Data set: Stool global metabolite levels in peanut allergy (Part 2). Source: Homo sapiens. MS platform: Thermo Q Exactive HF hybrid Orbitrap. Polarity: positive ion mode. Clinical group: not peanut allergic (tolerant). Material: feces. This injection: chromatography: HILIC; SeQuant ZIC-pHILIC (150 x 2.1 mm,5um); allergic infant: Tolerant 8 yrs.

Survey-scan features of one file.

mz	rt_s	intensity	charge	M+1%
200.1032	607	1.4e5	-	-
228.0858	607	1.3e5	-	-
262.1270	607	1.3e5	-	-
343.1411	607	1.3e5	-	-
213.0874	607	1.2e5	-	-
213.1232	607	1.2e5	-	-
225.0868	607	1.0e5	-	-
219.0983	608	6.6e5	-	-
292.1402	608	4.4e5	1	13
156.0658	608	3.2e5	-	-
261.1458	608	3.1e5	-	-
198.0767	608	2.3e5	-	-
171.1497	608	2.2e5	-	-
244.1191	608	2.0e5	-	-
294.1198	608	1.8e5	-	-
146.5387	608	1.7e5	-	-
259.1301	608	1.4e5	-	-
204.0978	608	1.3e5	-	-
280.1403	608	1.3e5	-	-
306.1174	608	1.3e5	-	-
247.1110	608	1.3e5	-	-
105.0743	608	1.2e5	-	-
258.0986	608	1.2e5	-	-
224.0913	608	1.1e5	-	-
89.0352	608	1.1e5	-	-
84.0814	608	1.1e5	-	-
196.0970	608	1.0e5	-	-
158.0929	609	4.4e5	-	-
216.0865	609	2.4e5	-	-
132.1023	609	1.7e5	-	-
382.1729	609	1.4e5	-	-
158.0817	609	1.4e5	-	-
232.1191	609	1.3e5	-	-
119.0572	609	1.1e5	-	-
269.1494	609	1.0e5	-	-
191.6083	611	3.1e5	-	-
221.1142	611	2.9e5	-	-
319.1498	611	2.8e5	-	-
76.0513	611	1.8e5	-	-
199.1076	611	1.7e5	-	-
264.0886	611	1.6e5	-	-
264.0912	611	1.6e5	-	-
332.1917	611	1.5e5	-	-
277.1775	611	1.2e5	-	-
375.1782	611	1.1e5	-	-
143.0820	613	2.6e5	-	-
213.0977	613	2.4e5	-	-
290.1249	613	1.6e5	-	-
234.1327	613	1.5e5	-	-
286.1301	613	1.3e5	-	-
270.1099	613	1.3e5	-	-
375.1744	613	1.0e5	-	-
319.1528	614	3.3e5	-	-
226.0690	614	3.1e5	-	-
258.0961	614	1.3e5	-	-
297.1429	614	1.3e5	-	-
196.1178	614	1.1e5	-	-
213.1242	614	1.1e5	-	-
259.2206	614	1.1e5	-	-
258.2167	616	4.9e5	1	13
274.0908	616	3.8e5	1	10
199.1081	616	2.7e5	-	-
267.1351	616	2.7e5	-	-
281.1482	616	2.4e5	-	-
281.1510	616	2.3e5	-	-
270.1070	616	1.5e5	-	-
244.0829	616	1.5e5	-	-
332.1948	616	1.4e5	-	-
195.1131	616	1.2e5	-	-
196.1185	616	1.2e5	-	-
261.1094	616	1.2e5	-	-
214.0701	616	1.2e5	-	-
317.1804	616	1.0e5	-	-
272.1616	617	3.6e5	1	16
274.0933	617	3.2e5	1	12
226.0697	617	3.2e5	-	-
166.1082	617	1.9e5	-	-
241.1284	617	1.4e5	-	-
186.0764	617	1.2e5	-	-
147.0770	617	1.1e5	-	-
135.1020	619	5.6e5	-	-
272.1592	619	3.8e5	1	15
337.1354	619	3.1e5	1	22
148.0608	619	2.9e5	-	-
288.1683	619	1.3e5	-	-
214.0719	619	1.2e5	-	-
293.1333	619	1.0e5	-	-
258.2187	620	5.5e5	1	12
218.1029	620	5.4e5	-	-
337.1385	620	3.2e5	1	21
276.1203	620	2.9e5	-	-
195.1135	620	1.5e5	-	-
205.0829	620	1.5e5	-	-
290.1361	620	1.4e5	-	-
203.1028	620	1.2e5	-	-
241.1307	620	1.2e5	-	-
289.1381	620	1.0e5	-	-
156.5874	622	2.9e5	2	16
243.1442	622	1.9e5	-	-
90.0920	622	1.3e5	-	-
87.0448	623	3.9e5	-	-
332.1356	623	2.8e5	1	21
243.1463	623	2.6e5	-	-
176.0484	623	1.4e5	-	-
204.1238	623	1.3e5	-	-
205.0819	623	1.2e5	-	-
172.0976	623	1.0e5	-	-
176.1339	624	3.0e5	-	-
301.1013	624	2.0e5	-	-
132.0661	624	1.5e5	-	-
291.1388	624	1.4e5	-	-
332.1324	625	3.3e5	1	18
224.1121	625	2.9e5	-	-
118.0638	625	2.0e5	-	-
146.9807	625	1.3e5	-	-
283.1414	625	1.2e5	-	-
176.0505	627	3.7e5	-	-
176.1350	627	3.5e5	-	-
365.1802	627	2.8e5	1	20
301.1046	627	2.0e5	1	18
118.1103	627	1.7e5	-	-
291.1361	627	1.3e5	-	-
204.1222	627	1.1e5	-	-
201.0874	628	5.3e5	-	-
207.0981	628	4.8e5	-	-
200.0921	628	3.0e5	-	-
203.1035	628	2.4e5	-	-
290.1331	628	1.5e5	-	-
156.5875	628	1.4e5	-	-
287.1249	629	3.2e5	1	18
287.1226	629	3.1e5	1	19
365.1839	629	2.8e5	1	23
98.0607	629	2.3e5	-	-
364.1460	629	1.8e5	-	-
189.0868	629	1.2e5	-	-
178.1075	631	5.6e5	-	-
303.1539	631	4.0e5	1	21
144.9827	631	3.6e5	-	-
171.1133	631	3.5e5	-	-
342.1643	631	2.6e5	1	20
320.1437	631	1.7e5	-	-
320.1468	631	1.6e5	-	-
171.0658	631	1.4e5	-	-
188.0672	631	1.1e5	-	-
326.1427	631	1.1e5	-	-
190.1193	631	1.0e5	-	-
303.1562	632	4.7e5	1	18
342.1677	632	2.8e5	1	18
146.9808	632	1.8e5	-	-
171.0654	632	1.1e5	-	-
228.0877	632	1.1e5	-	-
346.1977	633	6.6e5	1	14
244.1300	633	4.1e5	-	-
216.0874	633	2.9e5	-	-
201.0878	633	2.0e5	-	-
189.0876	633	1.6e5	-	-
325.1396	633	1.1e5	-	-
326.1464	633	9.9e4	-	-
176.1278	635	5.9e5	-	-
187.0719	635	3.6e5	-	-
90.0557	635	2.7e5	-	-
228.0970	635	1.8e5	-	-
261.1654	635	1.6e5	-	-
364.1498	635	1.4e5	-	-
128.0712	635	1.3e5	-	-
177.5979	635	1.2e5	-	-
242.1034	635	1.1e5	-	-
177.0875	636	4.5e5	-	-
244.1283	636	2.8e5	1	13
233.1489	636	1.7e5	-	-
200.0924	636	1.4e5	-	-
234.0781	637	2.4e5	-	-
218.1032	637	1.9e5	-	-
211.0578	637	1.1e5	-	-
346.1986	639	4.4e5	-	-
211.0586	639	1.5e5	-	-
189.0765	639	1.2e5	-	-
259.1302	639	1.1e5	-	-
175.1083	639	1.0e5	-	-
496.2985	640	6.2e5	-	-
174.0879	640	5.0e5	-	-
228.0983	640	4.6e5	1	8
195.0769	640	3.6e5	-	-
225.1215	640	2.3e5	-	-
270.0984	640	2.2e5	-	-
274.0933	640	1.7e5	-	-
240.1414	640	1.5e5	-	-
259.1277	640	1.3e5	-	-
227.1384	640	1.2e5	-	-
161.0925	640	1.0e5	-	-
173.0926	641	6.6e5	-	-
277.1384	641	3.7e5	1	16
258.1089	641	3.6e5	1	11
247.1281	641	2.5e5	-	-
178.0714	641	1.2e5	-	-
135.0558	641	1.1e5	-	-
97.9921	641	1.0e5	-	-
274.1885	643	1.9e5	-	-
187.1081	643	1.1e5	-	-
272.1232	644	4.7e5	1	11
